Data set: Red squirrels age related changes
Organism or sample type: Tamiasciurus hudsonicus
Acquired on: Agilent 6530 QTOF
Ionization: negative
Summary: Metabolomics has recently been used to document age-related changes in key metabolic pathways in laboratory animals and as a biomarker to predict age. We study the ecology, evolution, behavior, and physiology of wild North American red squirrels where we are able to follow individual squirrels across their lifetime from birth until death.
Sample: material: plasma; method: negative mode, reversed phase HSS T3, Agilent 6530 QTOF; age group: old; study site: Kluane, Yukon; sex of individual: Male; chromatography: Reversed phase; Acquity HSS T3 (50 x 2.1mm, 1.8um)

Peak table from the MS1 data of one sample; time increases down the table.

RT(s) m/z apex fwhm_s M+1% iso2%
1354 394.129 2.1e3 2 - -
1354 136.891 2.0e3 7 - -
1354 215.033 2.0e3 9 - -
1354 405.091 1.9e3 3 - -
1354 489.325 1.9e3 4 39 -
1354 412.115 1.9e3 3 - -
1354 117.928 1.8e3 14 - -
1354 453.344 1.7e3 5 - -
1354 750.381 1.7e3 3 - -
1354 275.169 1.7e3 5 - -
1354 403.090 1.6e3 4 - -
1355 877.630 1.0e4 3 63 19
1355 449.326 7.2e3 9 37 -
1355 556.446 5.9e3 3 23 -
1355 457.282 5.8e3 4 27 -
1355 871.611 5.0e3 3 64 -
1355 939.599 4.6e3 3 46 -
1355 635.390 2.8e3 7 - -
1355 153.868 2.5e3 2 - -
1355 427.337 2.4e3 2 - -
1355 957.579 2.3e3 3 - -
1355 707.400 2.2e3 4 - -
1355 676.359 2.2e3 3 - -
1355 471.311 1.7e3 4 - -
1355 744.412 1.7e3 3 - -
1355 657.368 9.9e3 4 - -
1355 450.172 7.8e3 6 39 15
1355 914.611 6.1e3 4 69 35
1355 696.369 4.0e3 4 64 37
1355 464.152 4.0e3 6 42 -
1355 473.321 3.9e3 6 - -
1355 297.243 3.7e3 4 - -
1355 887.572 2.9e3 4 - -
1355 407.171 2.7e3 4 - -
1355 986.661 2.3e3 4 - -
1355 392.166 2.2e3 6 - -
1356 858.531 2.6e3 9 64 56
1356 626.323 4.7e3 5 37 40
1356 834.532 3.0e3 7 60 32
1356 985.661 2.0e3 3 - -
1357 580.364 7.2e3 5 39 -
1357 713.509 3.4e3 3 54 -
1357 974.704 2.8e3 3 73 -
1357 614.367 2.7e3 3 55 -
1357 865.588 2.7e3 2 - -
1357 548.300 1.9e3 3 - -
1357 867.591 1.7e3 2 - -
1357 658.387 5.2e3 3 - -
1357 936.662 4.7e3 2 64 36
1357 776.577 4.5e3 4 50 -
1357 633.373 2.4e3 3 - -
1358 299.227 3.3e3 3 - -
1358 784.585 2.8e3 3 58 -
1358 745.578 2.4e3 4 63 -
1358 760.592 2.1e3 4 - -
1358 759.594 1.9e3 3 - -
1358 987.676 1.8e3 4 70 -
1358 844.569 1.7e3 3 - -
1358 542.338 1.1e4 3 31 -
1358 321.202 9.3e3 3 17 -
1358 599.508 5.0e3 4 42 16
1358 620.357 4.9e3 3 - -
1358 393.293 4.4e3 9 24 -
1358 426.170 3.7e3 4 - -
1358 585.491 3.6e3 4 45 -
1358 634.384 3.0e3 3 - -
1358 642.374 2.5e3 2 50 -
1358 427.166 1.6e3 2 - -
1359 464.314 9.9e3 3 32 -
1359 593.275 8.6e3 7 39 -
1359 461.327 4.3e3 4 - -
1359 331.228 4.0e3 3 - -
1359 353.145 3.4e3 3 - -
1359 401.146 2.8e3 2 36 -
1359 382.145 2.3e3 3 - -
1359 379.154 2.0e3 3 - -
1359 440.152 1.8e3 3 - -
1359 174.956 1.7e3 5 - -
1359 618.377 2.5e3 3 - -
1360 704.338 5.3e3 5 - -
1360 962.649 2.7e3 2 - -
1360 373.310 2.6e3 2 - -
1360 698.323 1.7e3 4 - -
1360 392.291 9.6e3 22 - -
1360 647.507 9.0e3 3 44 -
1360 654.309 7.7e3 5 40 -
1360 633.492 7.3e3 3 45 21
1360 824.581 6.9e3 3 51 15
1361 355.286 5.9e3 3 30 -
1361 450.304 2.6e3 7 - -
1362 508.341 7.8e3 5 32 -
1362 605.440 2.0e3 5 49 -
1362 283.264 1.8e3 3 - -
1362 291.233 5.7e3 3 29 -
1362 587.506 4.6e3 2 56 -
1362 548.297 3.7e3 5 33 -
1362 309.205 3.4e3 2 - -
1362 573.491 3.3e3 3 42 -
1362 414.173 2.9e3 2 - -
1362 287.223 2.2e3 3 - -
1362 370.147 1.9e3 5 - -
1363 255.230 1.9e3 8 - -
1363 659.507 5.1e3 4 53 -
1363 476.187 3.9e3 3 - -
1363 626.324 3.5e3 3 - -
1364 710.421 1.0e4 3 68 29
1364 653.455 8.8e3 3 - -
1364 943.636 7.3e3 3 91 87
1364 299.258 6.2e3 4 - -
1364 403.159 6.1e3 2 - -
1364 734.421 5.0e3 2 72 -
1364 967.633 4.5e3 2 91 77
1364 691.403 4.2e3 2 - -
1364 404.161 2.9e3 3 - -
1364 714.400 2.9e3 2 - -
1364 919.632 9.4e3 3 - -
1364 870.584 8.6e3 4 52 -
1364 361.194 6.0e3 3 - -
1364 422.134 4.7e3 3 - -
1364 650.520 4.3e3 2 - -
1364 483.305 3.8e3 3 30 -
1364 685.403 3.3e3 3 - -
1364 439.207 3.0e3 4 - -
1364 426.305 2.4e3 2 - -
1364 938.586 2.2e3 4 55 -
1364 684.423 2.1e3 6 - -
1364 724.403 2.1e3 2 - -
1364 931.668 1.7e3 2 - -
1365 920.650 9.8e3 4 - -
1365 401.290 7.5e3 3 25 -
1365 439.340 6.9e3 7 - -
1365 673.441 5.7e3 3 44 -
1365 907.673 3.2e3 3 56 -
1365 465.343 3.0e3 3 - -
1365 976.681 2.1e3 4 56 41
1365 463.327 2.1e3 4 - -
1365 923.646 1.8e3 4 94 62
1365 407.313 1.7e3 4 - -
1365 455.333 1.1e4 4 - -
1365 700.400 7.3e3 5 61 27
1365 466.166 7.1e3 5 38 17
1365 459.295 7.1e3 4 30 -
1365 215.032 6.0e3 4 - -
1365 467.344 4.0e3 3 29 -
1365 421.329 3.9e3 3 - -
1365 321.178 3.5e3 3 - -
1365 454.351 3.4e3 4 - -
1365 132.938 3.1e3 6 - -
1365 609.471 3.1e3 4 39 -
1365 740.520 2.8e3 3 66 -
1365 328.164 2.8e3 2 - -
1365 589.446 2.7e3 4 49 -
1365 449.323 2.6e3 3 - -
1365 963.621 2.5e3 3 89 82
1365 591.460 2.5e3 7 - -
1365 934.636 2.5e3 4 67 74
1365 489.351 2.4e3 4 - -
1365 725.575 2.4e3 4 57 -
1365 427.336 2.4e3 3 - -
1365 217.030 2.2e3 3 - -
1365 114.934 2.1e3 3 - -
1365 425.330 2.0e3 5 - -
1365 681.390 2.0e3 5 - -
1365 628.520 2.0e3 6 - -
1365 587.427 1.9e3 7 - -
1365 893.632 1.8e3 4 - -
1365 603.428 1.8e3 4 - -
1365 110.976 1.8e3 4 - -
1365 447.150 1.7e3 5 - -
1366 883.677 1.2e4 4 55 -
1366 443.317 1.1e4 3 24 -
1366 436.124 8.6e3 3 29 74
1366 661.399 8.4e3 6 54 54
1366 191.860 6.3e3 3 - -
1366 193.857 6.1e3 3 - -
1366 951.664 5.1e3 4 57 -
1366 442.150 5.0e3 2 - -
1366 877.657 5.0e3 4 67 -
1366 396.142 4.7e3 3 - -
1366 659.397 4.6e3 5 39 -
1366 444.069 4.5e3 3 - -
1366 179.056 4.3e3 5 - -
1366 640.406 4.0e3 3 62 -
1366 384.253 3.1e3 5 - -
1366 155.865 2.9e3 4 - -
1366 491.342 2.4e3 4 40 -
1366 477.323 2.1e3 4 - -
1366 399.318 2.0e3 4 - -
1366 680.387 2.0e3 4 - -
1366 195.852 2.0e3 3 - -
1366 197.809 2.0e3 3 - -
1366 990.679 1.9e3 5 70 54
1366 494.106 1.7e3 4 - -
1366 658.392 6.5e3 4 - -
1366 424.156 4.9e3 3 - -
1366 717.433 4.8e3 4 58 -
1366 456.137 4.0e3 4 40 49
1366 153.868 3.7e3 4 - -
1366 750.394 2.7e3 4 44 60
1366 676.401 2.5e3 5 - -
1366 736.381 2.4e3 3 50 66
1366 444.151 2.3e3 2 - -
1366 584.357 2.3e3 3 - -
1366 492.115 2.0e3 4 - -
1366 488.161 1.7e3 4 - -
1366 405.106 1.7e3 4 - -
1366 502.175 1.7e3 4 - -
1366 732.422 1.7e3 4 67 -
1367 405.177 4.6e3 3 31 43
1367 694.430 4.2e3 5 65 36
1367 639.417 3.5e3 5 - -
1367 483.195 2.6e3 7 - -
1367 414.130 2.5e3 4 - -
1367 746.433 2.0e3 5 63 59
1367 708.441 3.6e3 6 - -
1367 433.171 3.4e3 4 - -
1367 709.442 2.8e3 4 - -
1367 707.413 2.0e3 4 - -
1367 450.175 1.7e3 6 - -
1368 816.612 6.8e3 5 58 17
1368 407.107 2.1e3 5 - -
1368 394.183 2.0e3 7 - -
1368 651.373 3.9e3 5 44 64
1368 560.327 1.9e3 6 34 -
1369 355.321 4.5e3 3 - -
1369 417.135 3.5e3 5 - -
1369 477.180 1.9e3 5 - -
1369 674.424 1.7e3 5 - -
1369 552.366 7.4e3 4 36 -
1369 408.162 4.0e3 7 - -
1369 532.303 3.5e3 3 38 -
1369 419.134 3.0e3 2 - -
1370 467.319 7.8e3 2 - -
1370 427.164 6.8e3 4 - -
1370 494.326 5.1e3 5 - -
1370 574.346 4.9e3 4 33 -
1370 299.259 3.9e3 3 - -
1370 415.321 3.8e3 3 30 -
1370 982.710 3.0e3 3 69 -
1370 508.272 2.4e3 4 - -
1370 668.325 2.0e3 4 - -
1371 662.417 4.2e3 3 - -
1372 792.611 3.0e3 2 - -
1372 618.395 2.5e3 4 - -
1372 535.316 2.1e3 3 - -
1372 557.453 2.0e3 4 - -
1372 428.187 1.1e4 5 - -
1372 391.207 9.6e3 4 18 -
1372 369.242 8.1e3 3 - -
1372 637.522 7.5e3 3 - -
1372 442.168 4.5e3 6 - -
1372 534.319 4.3e3 3 - -
1372 613.402 3.9e3 5 45 44
1372 663.415 3.9e3 5 49 53
1372 385.188 3.9e3 4 - -
1372 823.632 3.8e3 3 53 48
1372 684.439 3.5e3 4 64 55
1372 653.400 3.5e3 4 - -
1372 660.407 2.5e3 4 - -
1372 544.354 2.3e3 4 - -
1372 370.239 2.3e3 3 - -
1372 371.156 2.2e3 3 - -
1372 722.436 2.0e3 4 - -
1372 628.396 1.9e3 3 - -
1372 879.662 1.9e3 3 - -
1372 483.311 1.7e3 5 - -
1373 644.412 1.2e4 4 60 -
1373 511.473 9.8e3 3 36 -
1373 424.148 9.7e3 4 36 39
1373 374.234 9.1e3 3 22 -
1373 131.944 8.8e3 49 - -
1373 688.437 8.1e3 4 65 27
1373 416.078 6.1e3 2 - -
1373 418.072 5.8e3 2 - -
1373 633.485 5.6e3 2 49 -
1373 418.157 5.1e3 4 - -
1373 661.521 4.7e3 3 54 -
1373 400.158 4.7e3 3 - -
1373 873.646 4.1e3 3 64 -
1373 610.394 4.0e3 3 - -
1373 412.126 4.0e3 2 - -
1373 215.032 4.0e3 3 - -
1373 153.869 3.9e3 3 - -
1373 432.142 3.9e3 2 - -
1373 764.616 3.4e3 2 55 -
1373 191.860 3.2e3 2 - -
1373 811.675 3.1e3 3 58 -
1373 861.681 3.1e3 2 - -
1373 193.857 3.0e3 2 - -
1373 431.197 2.9e3 9 - -
1373 898.667 2.7e3 3 70 -
1373 611.401 2.6e3 3 - -
1373 591.445 2.3e3 3 - -
1373 155.866 2.1e3 3 - -
1373 838.632 2.1e3 2 - -
1373 642.411 2.0e3 4 - -
1373 420.162 2.0e3 3 - -
1373 805.660 1.9e3 3 52 -
1373 661.408 1.9e3 4 - -
1373 485.313 1.9e3 4 - -
1373 703.415 1.7e3 4 - -
1373 387.207 1.1e4 3 24 36
1373 657.485 1.0e4 2 48 -
1373 651.527 9.9e3 4 52 20
1373 429.181 9.6e3 4 38 -
1373 363.208 8.5e3 3 24 -
1373 668.412 8.1e3 3 - -
1373 669.423 6.6e3 4 63 29
1373 712.434 5.9e3 3 71 31
1373 448.150 5.7e3 3 - -
1373 718.425 4.8e3 3 - -
1373 719.437 3.7e3 3 67 -
1373 502.190 3.6e3 4 48 -
1373 465.222 3.4e3 3 - -
1373 478.201 3.3e3 4 - -
1373 441.227 3.3e3 4 - -
1373 694.428 3.0e3 4 57 41
1373 762.450 2.7e3 2 66 -
1373 449.159 2.7e3 3 - -
1373 923.664 2.7e3 3 69 38
1373 947.659 2.6e3 3 92 58
1373 725.466 2.5e3 3 - -
1373 742.436 2.4e3 3 - -
1373 468.169 2.3e3 4 - -
1373 738.446 2.3e3 4 69 -
1373 734.448 2.2e3 4 66 -
1373 464.179 2.2e3 5 - -
1373 702.422 2.0e3 4 - -
1373 390.133 2.0e3 4 - -
1373 728.398 1.9e3 3 70 -
1373 455.191 1.8e3 3 - -
1373 631.462 1.7e3 6 - -
1373 997.673 1.6e3 2 73 -
1374 405.173 9.2e3 4 35 -
1374 743.445 2.1e3 3 74 -
1374 483.183 1.9e3 3 - -
1374 459.195 3.6e3 4 - -
1375 384.163 3.6e3 5 - -
1375 453.180 2.6e3 5 - -
1375 603.371 2.5e3 5 - -
1375 443.162 2.1e3 6 - -
1375 403.165 5.2e3 3 25 -
1375 597.382 3.2e3 3 - -
1375 586.366 1.7e3 2 - -
1375 492.353 1.7e3 3 - -
1377 379.175 4.5e3 4 40 -
1377 128.949 4.2e3 13 - -
1377 711.452 4.0e3 5 - -
1377 98.939 2.9e3 12 - -
1377 337.153 8.0e3 4 18 -
1377 721.461 7.6e3 4 45 -
1377 957.710 7.4e3 4 68 26
1377 704.429 7.3e3 5 58 30
1377 355.265 7.2e3 2 - -
1377 215.032 6.6e3 3 - -
1377 862.555 6.5e3 5 36 -
1377 407.193 6.3e3 4 27 40
1377 458.155 6.2e3 5 35 41
1377 883.707 6.2e3 3 58 -
1377 473.362 5.7e3 3 36 -
1377 613.521 5.7e3 3 40 -
1377 426.173 5.7e3 4 44 -
1377 951.692 5.6e3 4 65 27
1377 398.158 5.5e3 3 31 -
1377 471.348 5.2e3 3 29 -
1377 384.256 4.9e3 6 - -
1377 643.444 4.6e3 4 - -
1377 644.438 4.3e3 4 - -
1377 591.461 4.3e3 4 37 -
1377 485.212 3.5e3 6 - -
1377 595.342 3.5e3 4 - -
1377 715.443 3.4e3 6 42 -
1377 969.664 3.3e3 4 55 46
1377 502.174 3.2e3 4 42 73
1377 118.926 3.1e3 4 - -
1377 645.440 3.1e3 4 - -
1377 684.420 2.7e3 3 - -
1377 423.345 2.5e3 4 - -
1377 217.031 2.4e3 3 - -
1377 481.336 2.2e3 8 40 -
1377 727.608 2.1e3 5 66 -
1377 940.685 2.1e3 5 - -
1377 411.344 2.0e3 4 - -
1377 475.182 2.0e3 7 - -
1377 758.450 2.0e3 6 65 -
1377 686.415 1.9e3 2 - -
1377 780.528 1.9e3 22 57 -
1377 433.231 1.9e3 3 - -
1377 110.977 1.7e3 5 - -
1377 305.180 1.7e3 4 - -
1377 607.434 1.6e3 2 - -
1378 442.093 1.0e4 2 22 85
1378 438.141 1.0e4 3 34 70
1378 134.894 9.1e3 11 13 -
1378 662.424 8.5e3 4 66 -
1378 444.173 8.5e3 5 35 38
1378 926.703 8.3e3 5 79 34
1378 461.314 6.1e3 3 28 -
1378 468.183 5.6e3 6 45 20
1378 191.860 5.4e3 3 - -
